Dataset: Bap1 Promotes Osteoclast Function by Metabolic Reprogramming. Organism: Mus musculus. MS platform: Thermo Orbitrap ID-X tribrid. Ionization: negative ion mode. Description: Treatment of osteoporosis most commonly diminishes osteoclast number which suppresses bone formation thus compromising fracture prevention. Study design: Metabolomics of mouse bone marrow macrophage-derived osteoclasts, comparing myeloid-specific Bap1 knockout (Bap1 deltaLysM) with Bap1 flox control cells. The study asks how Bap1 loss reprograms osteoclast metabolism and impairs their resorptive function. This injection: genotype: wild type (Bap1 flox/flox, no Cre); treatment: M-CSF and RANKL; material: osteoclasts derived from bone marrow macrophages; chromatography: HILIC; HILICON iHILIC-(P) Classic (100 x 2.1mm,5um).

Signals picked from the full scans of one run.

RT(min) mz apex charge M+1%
5.73 293.176 2.8e4 1 18
5.73 343.210 2.5e4 - -
5.73 368.038 2.4e4 - -
5.73 272.173 2.3e4 - -
5.73 194.906 2.2e4 - -
5.73 346.074 2.1e4 - -
5.73 91.030 1.9e4 - -
5.73 116.035 1.8e4 - -
5.73 119.035 1.8e4 - -
5.73 215.033 1.6e4 - -
5.73 222.062 1.3e4 - -
5.73 91.040 1.3e4 - -
5.73 102.020 1.0e4 - -
5.73 253.218 9.4e3 - -
5.73 291.049 7.9e3 - -
5.73 99.926 7.1e3 - -
5.73 164.072 6.9e3 - -
5.73 228.064 6.6e3 - -
5.73 225.062 6.5e3 - -
5.73 266.088 6.4e3 - -
5.73 217.030 6.2e3 - -
5.73 401.215 6.1e3 - -
5.73 187.098 6.0e3 - -
5.73 86.025 5.8e3 - -
5.73 126.031 5.7e3 - -
5.73 376.066 5.7e3 - -
5.73 241.217 5.1e3 - -
5.73 270.813 4.9e3 - -
5.73 158.082 4.4e3 - -
5.73 205.160 3.8e3 - -
5.73 184.062 3.2e3 - -
5.73 239.140 3.0e3 - -
5.73 246.018 2.7e3 - -
5.73 225.999 2.6e3 - -
5.73 202.079 2.3e3 - -
5.76 83.025 3.2e4 - -
5.76 130.051 2.1e4 - -
5.76 242.052 1.1e4 - -
5.76 227.202 1.1e4 - -
5.76 279.233 7.2e3 - -
5.76 125.024 5.4e3 - -
5.76 144.066 5.3e3 - -
5.76 159.066 3.9e3 - -
5.76 85.004 3.6e3 - -
5.76 130.041 2.8e3 - -
5.76 111.056 2.1e3 - -
5.79 315.204 3.2e4 - -
5.79 114.936 1.3e4 - -
5.79 96.977 1.3e4 - -
5.79 100.986 1.1e4 - -
5.79 473.272 9.3e3 - -
5.79 237.125 6.8e3 - -
5.79 175.025 6.3e3 - -
5.79 218.067 6.2e3 - -
5.79 155.046 5.5e3 - -
5.79 867.922 5.3e3 - -
5.79 592.248 4.4e3 - -
5.79 141.020 4.2e3 - -
5.79 81.046 3.4e3 - -
5.79 430.242 3.4e3 - -
5.79 101.061 3.1e3 - -
5.79 133.052 3.1e3 - -
5.79 155.071 2.9e3 - -
5.79 169.087 2.2e3 - -
5.82 173.003 1.2e4 - -
5.82 431.090 8.1e3 - -
5.82 257.078 5.9e3 - -
5.82 68.014 5.3e3 - -
5.82 457.277 4.3e3 - -
5.82 443.934 3.5e3 - -
5.82 140.035 2.8e3 - -
5.85 168.028 2.9e4 - -
5.85 188.056 1.4e4 - -
5.85 132.868 4.6e3 - -
5.85 307.074 3.2e3 - -
5.85 125.018 2.6e3 - -
5.87 152.534 2.3e4 - -
5.87 315.081 1.9e4 - -
5.87 275.088 1.4e4 - -
5.87 272.089 5.6e3 - -
5.87 359.205 5.0e3 - -
5.87 146.058 4.8e3 - -
5.87 603.161 3.9e3 - -
5.87 139.051 3.3e3 - -
5.87 310.126 2.9e3 - -
5.90 408.185 1.9e4 - -
5.90 147.043 1.7e4 - -
5.90 670.320 1.1e4 - -
5.90 277.115 1.1e4 - -
5.90 299.097 6.9e3 - -
5.90 89.037 4.6e3 - -
5.90 145.014 3.6e3 - -
5.90 113.055 2.1e3 - -
5.90 97.030 1.9e3 - -
5.93 261.132 4.2e4 1 10
5.93 146.049 3.6e4 - -
5.93 146.042 2.9e4 - -
5.93 665.282 2.5e4 - -
5.93 665.291 2.4e4 - -
5.93 146.050 2.2e4 - -
5.93 131.059 2.1e4 - -
5.93 130.065 2.1e4 1 11
5.93 173.495 1.4e4 - -
5.93 146.051 1.3e4 - -
5.93 649.307 1.1e4 - -
5.93 130.066 1.1e4 - -
5.93 167.011 9.9e3 - -
5.93 459.259 9.3e3 - -
5.93 649.298 9.2e3 - -
5.93 796.362 8.9e3 - -
5.93 392.201 8.8e3 - -
5.93 146.052 8.5e3 - -
5.93 130.066 6.6e3 - -
5.93 166.039 6.5e3 - -
5.93 171.011 4.7e3 - -
5.93 110.072 2.6e3 - -
5.93 563.174 2.1e3 - -
5.93 643.253 2.1e3 - -
5.93 97.028 2.0e3 - -
5.93 135.050 2.0e3 - -
5.96 316.116 4.6e4 1 13
5.96 123.902 3.3e4 - -
5.96 226.049 2.9e4 - -
5.96 299.102 2.8e4 - -
5.96 181.027 2.5e4 - -
5.96 302.101 2.1e4 - -
5.96 241.072 1.4e4 - -
5.96 644.263 1.4e4 - -
5.96 381.111 1.4e4 - -
5.96 292.072 1.3e4 - -
5.96 88.042 1.2e4 - -
5.96 125.001 1.2e4 - -
5.96 88.043 1.1e4 - -
5.96 316.040 1.0e4 - -
5.96 442.127 9.1e3 - -
5.96 660.246 8.1e3 - -
5.96 93.046 7.3e3 - -
5.96 239.082 7.3e3 - -
5.96 633.090 6.7e3 - -
5.96 518.238 6.6e3 - -
5.96 525.269 6.3e3 - -
5.96 283.114 6.1e3 - -
5.96 308.073 5.6e3 - -
5.96 118.041 5.2e3 - -
5.96 110.008 5.2e3 - -
5.96 294.070 4.7e3 - -
5.96 231.062 4.3e3 - -
5.96 368.089 4.0e3 - -
5.96 485.272 3.8e3 - -
5.96 214.044 2.7e3 - -
5.96 341.150 2.3e3 - -
5.96 122.036 2.0e3 - -
5.96 179.056 2.0e3 - -
5.96 192.988 2.0e3 - -
5.99 112.052 4.5e4 - -
5.99 365.116 2.5e4 - -
5.99 93.009 2.2e4 - -
5.99 96.977 1.2e4 - -
5.99 323.029 1.0e4 - -
5.99 261.073 9.6e3 - -
5.99 558.326 9.3e3 - -
5.99 152.044 7.8e3 - -
5.99 274.105 7.4e3 - -
5.99 411.164 6.0e3 - -
5.99 485.285 4.6e3 - -
5.99 116.025 4.2e3 - -
5.99 633.081 3.9e3 - -
5.99 136.052 3.4e3 - -
5.99 400.232 3.0e3 - -
5.99 122.985 2.9e3 - -
5.99 110.036 2.9e3 - -
5.99 98.026 1.8e3 - -
6.02 76.970 2.0e4 - -
6.02 331.199 8.5e3 - -
6.02 372.226 5.2e3 - -
6.02 85.004 3.2e3 - -
6.05 130.087 3.5e4 - -
6.05 245.087 8.7e3 - -
6.05 308.162 8.0e3 - -
6.05 309.040 4.5e3 - -
6.05 412.256 4.1e3 - -
6.05 243.062 3.8e3 - -
6.05 336.168 3.7e3 - -
6.05 594.287 3.3e3 - -
6.05 443.264 3.0e3 - -
6.05 185.057 2.9e3 - -
6.05 214.833 2.8e3 - -
6.05 103.015 2.4e3 - -
6.05 178.018 2.3e3 - -
6.05 191.056 2.1e3 - -
6.08 389.133 2.8e4 - -
6.08 247.094 2.5e4 - -
6.08 568.306 1.7e4 1 28
6.08 568.313 1.7e4 - -
6.08 145.059 1.5e4 - -
6.08 114.020 1.2e4 - -
6.08 409.209 6.8e3 - -
6.08 409.232 6.6e3 - -
6.08 402.164 5.6e3 - -
6.11 287.050 1.0e4 - -
